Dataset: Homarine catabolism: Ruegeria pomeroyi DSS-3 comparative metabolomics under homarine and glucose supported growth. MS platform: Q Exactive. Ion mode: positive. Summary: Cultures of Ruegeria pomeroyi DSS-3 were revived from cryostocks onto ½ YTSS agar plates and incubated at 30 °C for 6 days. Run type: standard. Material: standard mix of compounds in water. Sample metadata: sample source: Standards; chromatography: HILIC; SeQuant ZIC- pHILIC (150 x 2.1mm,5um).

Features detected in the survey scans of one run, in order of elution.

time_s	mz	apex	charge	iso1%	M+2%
751	126.066	6.0e4	-	-	-
751	128.082	5.6e4	-	-	-
751	131.082	5.3e4	-	-	-
751	145.097	4.9e4	-	-	-
751	154.098	4.8e4	-	-	-
751	168.044	4.7e4	-	-	-
751	100.051	4.5e4	-	-	-
751	136.087	4.2e4	-	-	-
751	204.123	4.1e4	-	-	-
751	103.051	4.1e4	-	-	-
751	143.082	4.0e4	-	-	-
751	113.108	3.8e4	-	-	-
751	166.123	3.7e4	-	-	-
751	146.092	3.6e4	-	-	-
751	156.991	3.4e4	-	-	-
751	119.083	3.1e4	-	-	-
751	150.103	3.1e4	-	-	-
751	156.077	3.0e4	-	-	-
751	151.097	2.8e4	-	-	-
751	232.154	2.7e4	-	-	-
751	89.035	2.4e4	-	-	-
751	130.061	2.0e4	-	-	-
751	179.035	2.0e4	-	-	-
751	157.097	1.9e4	-	-	-
751	170.129	1.8e4	-	-	-
756	106.053	2.2e4	-	-	-
756	190.144	1.9e4	-	-	-
757	311.153	3.5e4	-	-	-
758	294.973	2.9e4	-	-	-
758	337.087	1.8e4	-	-	-
759	105.043	6.5e4	-	-	-
759	211.058	6.1e4	-	-	-
759	338.181	5.2e4	-	-	-
760	310.150	2.1e5	-	-	-
760	331.079	1.4e5	1	15	10
760	206.102	1.4e5	1	10	-
760	82.053	2.3e4	-	-	-
760	171.065	1.6e4	-	-	-
761	87.045	1.4e5	-	-	-
761	293.123	8.6e4	-	-	-
761	351.176	7.7e4	-	-	-
761	354.176	3.7e4	-	-	-
761	160.133	2.2e4	-	-	-
762	189.076	8.4e4	-	-	-
762	128.071	2.3e4	-	-	-
762	421.126	2.0e4	-	-	-
762	399.891	1.6e4	-	-	-
763	264.090	2.0e4	-	-	-
764	401.138	2.5e5	-	-	-
764	443.135	4.8e4	1	23	-
764	320.079	4.6e4	-	-	-
764	246.080	1.9e4	-	-	-
764	468.920	1.8e4	-	-	-
764	239.051	1.7e4	-	-	-
765	298.097	8.9e4	-	-	-
765	200.975	3.4e4	-	-	-
765	60.067	2.7e4	-	-	-
765	214.180	1.8e4	-	-	-
766	250.093	1.7e5	-	-	-
766	401.152	8.3e4	-	-	-
766	484.116	2.5e4	-	-	-
766	194.967	2.2e4	-	-	-
766	284.983	2.1e4	-	-	-
767	178.993	1.6e5	-	-	-
767	255.029	1.9e4	-	-	-
768	60.058	1.7e5	-	-	-
768	428.098	1.9e4	-	-	-
768	225.016	1.7e4	-	-	-
768	97.065	1.7e4	-	-	-
769	352.160	2.2e5	1	16	-
769	407.061	4.6e4	-	-	-
769	144.066	3.7e4	-	-	-
769	540.172	2.2e4	-	-	-
770	368.155	1.5e5	1	22	-
770	243.026	1.5e5	-	-	-
770	360.996	1.1e5	-	-	-
770	156.138	5.7e4	-	-	-
770	351.066	5.3e4	-	-	-
770	402.142	4.8e4	-	-	-
770	251.097	1.9e4	-	-	-
770	230.248	1.9e4	-	-	-
770	128.107	1.7e4	-	-	-
770	180.102	1.6e4	-	-	-
771	103.039	2.2e5	-	-	-
771	305.001	9.5e4	1	13	-
771	382.978	7.2e4	-	-	-
771	141.000	7.0e4	-	-	-
771	410.166	6.4e4	1	18	-
771	298.993	2.9e4	-	-	-
771	340.011	2.2e4	-	-	-
771	488.009	2.0e4	-	-	-
772	278.064	9.1e4	-	-	-
772	261.037	6.7e4	-	-	-
772	207.005	3.3e4	-	-	-
772	321.004	2.7e4	-	-	-
772	187.060	2.3e4	-	-	-
772	142.123	2.3e4	-	-	-
772	441.111	2.2e4	-	-	-
772	338.144	1.8e4	-	-	-
772	346.015	1.7e4	-	-	-
773	427.095	1.1e5	-	-	-
773	373.048	3.5e4	-	-	-
773	110.060	2.5e4	-	-	-
773	98.097	1.9e4	-	-	-
774	370.098	2.1e4	-	-	-
774	320.975	2.1e4	-	-	-
774	312.105	1.7e4	-	-	-
775	87.092	1.3e5	-	-	-
775	75.056	1.1e5	-	-	-
775	111.092	6.3e4	-	-	-
775	115.087	3.0e4	-	-	-
775	128.082	2.5e4	-	-	-
775	438.974	2.2e4	-	-	-
775	129.102	2.0e4	-	-	-
776	483.015	3.4e4	-	-	-
776	449.077	2.9e4	-	-	-
777	290.123	3.5e4	-	-	-
777	317.192	1.7e4	-	-	-
778	301.089	9.3e4	1	11	-
778	296.134	2.0e4	-	-	-
779	137.984	4.5e4	-	-	-
779	315.920	1.7e4	-	-	-
783	240.918	2.0e4	-	-	-
785	140.959	3.0e4	-	-	-
788	426.048	3.2e4	-	-	-
788	199.984	1.7e4	-	-	-
789	488.040	1.9e4	-	-	-
790	62.982	9.0e4	-	-	-
790	485.011	3.2e4	-	-	-
792	425.044	2.4e5	-	-	-
792	447.027	3.8e4	-	-	-
792	159.121	3.0e4	-	-	-
792	117.055	2.9e4	-	-	-
793	141.000	6.0e4	-	-	-
793	370.103	3.0e4	-	-	-
795	145.086	1.1e5	1	9	-
795	354.126	4.9e4	1	25	-
795	369.107	3.4e4	-	-	-
795	335.082	1.8e4	-	-	-
797	313.112	2.5e5	1	14	-
797	60.058	1.6e5	-	-	-
797	335.094	1.1e5	1	13	-
797	300.977	5.4e4	-	-	-
797	218.936	4.6e4	-	-	-
797	357.076	4.1e4	-	-	-
797	78.956	3.0e4	-	-	-
797	168.946	2.4e4	-	-	-
797	193.095	1.7e4	-	-	-
800	252.046	2.5e4	-	-	-
802	186.944	3.3e4	-	-	-
802	300.885	2.9e4	-	-	-
803	259.950	2.3e4	-	-	-
805	234.918	1.7e4	-	-	-
807	120.972	3.7e4	-	-	-
807	96.958	2.5e4	-	-	-
809	299.943	3.8e4	-	-	-
809	198.950	2.1e4	-	-	-
809	218.125	1.7e4	-	-	-
810	122.007	7.2e4	-	-	-
810	258.916	1.7e4	-	-	-
812	94.046	7.9e4	-	-	-
812	163.033	3.1e4	-	-	-
813	162.929	2.5e4	-	-	-
813	117.114	1.9e4	-	-	-
814	144.927	7.9e4	-	-	-
814	298.909	2.5e4	-	-	-
815	75.056	1.1e5	-	-	-
815	202.922	2.7e4	-	-	-
815	203.956	2.6e4	-	-	-
815	197.009	2.5e4	-	-	-
815	125.038	1.1e5	-	-	-
819	64.017	1.3e5	-	-	-
820	140.037	2.2e4	-	-	-
821	379.900	1.7e4	-	-	-
822	164.921	1.8e5	-	-	-
822	224.979	7.3e4	1	18	21
822	180.894	4.6e4	-	-	-
822	240.957	3.4e4	-	-	-
822	284.870	2.6e4	-	-	-
822	204.913	2.0e4	-	-	-
822	357.918	2.0e4	-	-	-
823	223.945	4.1e4	-	-	-
823	340.865	3.0e4	-	-	-
823	132.066	2.3e4	-	-	-
823	239.923	2.2e4	-	-	-
824	183.965	1.0e5	-	-	-
824	148.060	2.3e4	-	-	-
824	262.051	2.1e4	-	-	-
824	303.902	1.9e4	-	-	-
825	262.888	1.7e5	-	-	-
825	288.108	7.2e4	1	16	-
825	278.862	5.3e4	-	-	-
825	382.837	4.0e4	-	-	-
825	322.947	4.0e4	-	-	-
825	401.869	2.6e4	-	-	-
825	220.916	5.7e4	-	-	-
825	338.924	3.0e4	-	-	-
827	158.913	4.6e4	-	-	-
827	377.882	2.2e4	-	-	-
828	417.846	1.7e4	-	-	-
829	257.932	7.8e4	-	-	-
829	396.914	3.7e4	-	-	-
829	95.050	3.6e4	-	-	-
830	276.965	3.2e4	-	-	-
832	240.906	2.5e4	-	-	-
832	246.021	2.3e4	-	-	-
833	445.948	1.8e4	-	-	-
834	221.008	2.4e4	-	-	-
835	137.983	1.4e5	-	-	-
835	215.081	1.1e5	-	-	-
835	481.904	2.1e4	-	-	-
835	261.942	1.6e4	-	-	-
836	597.959	4.0e4	-	-	-
836	487.921	2.9e4	-	-	-
836	717.908	2.0e4	-	-	-
837	141.000	7.7e4	-	-	-
837	482.965	3.8e4	-	-	-
837	602.915	2.5e4	-	-	-
837	153.957	2.2e4	-	-	-
838	133.028	2.3e5	-	-	-
838	248.022	1.1e5	-	-	-
838	363.016	4.6e4	-	-	-
838	366.910	2.4e4	-	-	-
838	700.869	1.9e4	-	-	-
839	125.038	9.5e4	-	-	-
839	465.926	4.2e4	-	-	-
839	230.995	2.8e4	-	-	-
839	492.876	2.0e4	-	-	-
839	613.159	1.9e4	-	-	-
840	478.010	3.3e4	-	-	-
840	317.991	3.0e4	-	-	-
840	593.004	2.9e4	-	-	-
841	712.953	2.4e4	-	-	-
841	695.914	2.2e4	-	-	-
842	252.977	1.1e5	-	-	-
842	84.064	9.3e4	-	-	-
842	367.971	5.5e4	-	-	-
842	292.942	3.0e4	-	-	-
842	707.997	1.8e4	-	-	-
843	245.025	1.9e4	-	-	-
844	242.223	2.0e4	-	-	-
844	580.919	1.6e4	-	-	-
845	250.988	4.6e4	-	-	-
845	179.010	3.0e4	-	-	-
847	202.997	5.4e4	-	-	-
847	470.881	3.8e4	-	-	-
847	218.975	3.6e4	-	-	-
847	372.926	3.6e4	-	-	-
847	412.891	1.8e4	-	-	-
848	94.046	8.6e4	-	-	-
849	235.951	2.3e4	-	-	-
850	486.858	2.2e4	-	-	-
852	244.024	1.3e5	-	-	-
852	475.836	2.3e4	-	-	-
853	333.969	2.6e4	-	-	-
853	585.875	1.8e4	-	-	-
854	391.958	4.2e4	-	-	-
854	98.985	2.0e4	-	-	-
855	141.000	6.8e4	-	-	-
856	297.897	1.6e4	-	-	-
859	324.944	2.2e4	-	-	-
861	168.990	1.2e5	-	-	-
861	95.025	8.7e4	-	-	-
861	268.949	7.1e4	-	-	-
861	192.006	4.1e4	-	-	-
861	150.979	3.5e4	-	-	-
861	270.148	2.3e4	-	-	-
861	226.976	1.6e4	-	-	-
862	190.972	1.1e5	-	-	-
862	246.967	6.7e4	-	-	-
862	310.921	3.6e4	-	-	-
862	332.903	2.2e4	-	-	-
862	273.012	1.8e4	-	-	-
862	388.898	1.7e4	-	-	-
863	186.016	4.1e4	-	-	-
863	351.935	2.1e4	-	-	-
863	210.016	1.8e4	-	-	-
863	303.902	1.8e4	-	-	-
864	197.009	1.8e4	-	-	-
865	212.954	6.4e4	-	-	-
865	290.931	2.6e4	-	-	-
865	329.953	1.8e4	-	-	-
867	291.130	4.0e4	-	-	-
867	140.037	1.7e4	-	-	-
870	284.870	2.0e4	-	-	-
870	417.136	1.6e4	-	-	-
872	316.955	3.7e4	-	-	-
872	335.987	2.0e4	-	-	-
873	399.145	1.2e5	-	-	-
873	373.947	1.9e4	-	-	-
874	218.988	1.4e5	1	9	-
874	234.077	6.1e4	-	-	-
874	197.006	4.2e4	-	-	-
874	357.969	2.1e4	-	-	-
874	275.979	1.7e4	-	-	-
875	260.001	8.6e4	-	-	-
875	338.937	3.4e4	-	-	-
875	240.970	3.0e4	-	-	-
875	235.056	1.7e4	-	-	-
876	234.962	2.9e4	-	-	-
876	281.983	2.4e4	-	-	-
877	185.128	1.7e4	-	-	-
878	84.064	1.0e5	-	-	-
878	141.000	6.3e4	-	-	-
878	261.121	3.8e4	-	-	-
878	84.058	2.0e4	-	-	-
879	223.945	5.0e4	-	-	-
879	148.112	1.7e4	-	-	-
880	400.148	2.2e4	-	-	-
881	60.067	2.7e4	-	-	-
882	210.123	6.2e4	-	-	-
882	204.913	2.0e4	-	-	-
883	357.918	2.0e4	-	-	-
884	97.992	2.4e5	-	-	-
884	82.014	3.2e4	-	-	-
884	239.923	2.4e4	-	-	-
884	222.113	2.3e4	-	-	-
885	60.058	1.6e5	-	-	-
885	224.979	8.8e4	-	-	-
885	180.894	5.2e4	-	-	-
885	240.957	4.0e4	-	-	-
885	316.188	3.9e4	-	-	-
885	71.050	2.5e4	-	-	-
885	210.625	2.2e4	-	-	-
885	420.332	1.8e4	-	-	-
885	71.014	1.7e4	-	-	-
886	149.081	4.7e4	-	-	-
887	164.921	1.4e5	-	-	-
888	194.089	4.6e4	-	-	-
888	99.045	3.8e4	-	-	-
888	140.037	1.9e4	-	-	-
889	218.936	2.7e4	-	-	-
889	222.911	2.2e4	-	-	-
890	95.044	2.0e4	-	-	-
890	338.886	1.6e4	-	-	-
891	60.067	3.1e4	-	-	-
891	103.039	2.6e4	-	-	-
891	250.051	2.5e4	-	-	-
891	84.912	1.8e4	-	-	-
891	114.559	1.8e4	-	-	-
891	315.920	1.7e4	-	-	-
892	88.076	1.5e5	-	-	-
892	117.055	1.1e5	-	-	-
892	113.060	6.8e4	-	-	-
892	195.094	5.4e4	-	-	-
893	64.017	2.4e5	-	-	-
893	75.056	1.3e5	-	-	-
893	105.043	7.8e4	-	-	-
893	105.045	2.8e4	-	-	-
893	87.092	2.3e4	-	-	-
893	106.053	1.8e4	-	-	-
896	258.980	2.4e4	-	-	-
899	334.965	2.0e4	-	-	-
899	293.990	1.8e4	-	-	-
899	356.947	1.7e4	-	-	-
899	252.972	1.6e4	-	-	-
899	236.998	9.7e4	1	8	-
899	297.057	2.9e4	-	-	-
899	215.016	2.5e4	-	-	-
899	250.178	2.2e4	-	-	-
899	279.046	2.2e4	-	-	-
899	140.037	1.8e4	-	-	-
900	94.046	1.0e5	-	-	-
900	299.994	1.7e4	-	-	-
902	278.012	4.4e4	-	-	-
908	379.900	2.0e4	-	-	-
911	60.067	2.6e4	-	-	-
917	64.017	1.8e5	-	-	-
917	112.062	5.6e4	-	-	-
917	96.056	3.1e4	-	-	-
917	120.056	1.9e4	-	-	-
918	315.920	1.7e4	-	-	-
920	142.939	9.1e4	-	-	-
920	252.046	2.9e4	-	-	-
921	62.982	8.8e4	-	-	-
923	88.076	1.4e5	-	-	-
924	124.041	1.2e5	-	-	-
925	60.058	1.4e5	-	-	-
925	277.098	2.2e4	-	-	-
925	356.880	1.7e4	-	-	-
926	294.973	1.8e4	-	-	-
929	141.000	7.2e4	-	-	-
930	115.123	2.8e4	-	-	-
931	84.064	8.8e4	-	-	-
933	94.046	9.4e4	-	-	-
935	278.995	3.6e4	-	-	-
935	218.896	1.9e4	-	-	-
935	178.903	1.6e4	-	-	-
939	105.074	3.8e4	-	-	-
939	78.956	3.6e4	-	-	-
942	124.041	1.3e5	-	-	-
942	278.903	3.4e4	-	-	-
942	298.909	2.6e4	-	-	-
944	140.959	2.3e4	-	-	-
947	299.943	3.5e4	-	-	-
950	95.050	4.2e4	-	-	-
950	61.042	1.9e4	-	-	-
951	300.977	4.5e4	-	-	-
952	144.927	9.0e4	-	-	-
953	217.089	3.1e4	-	-	-
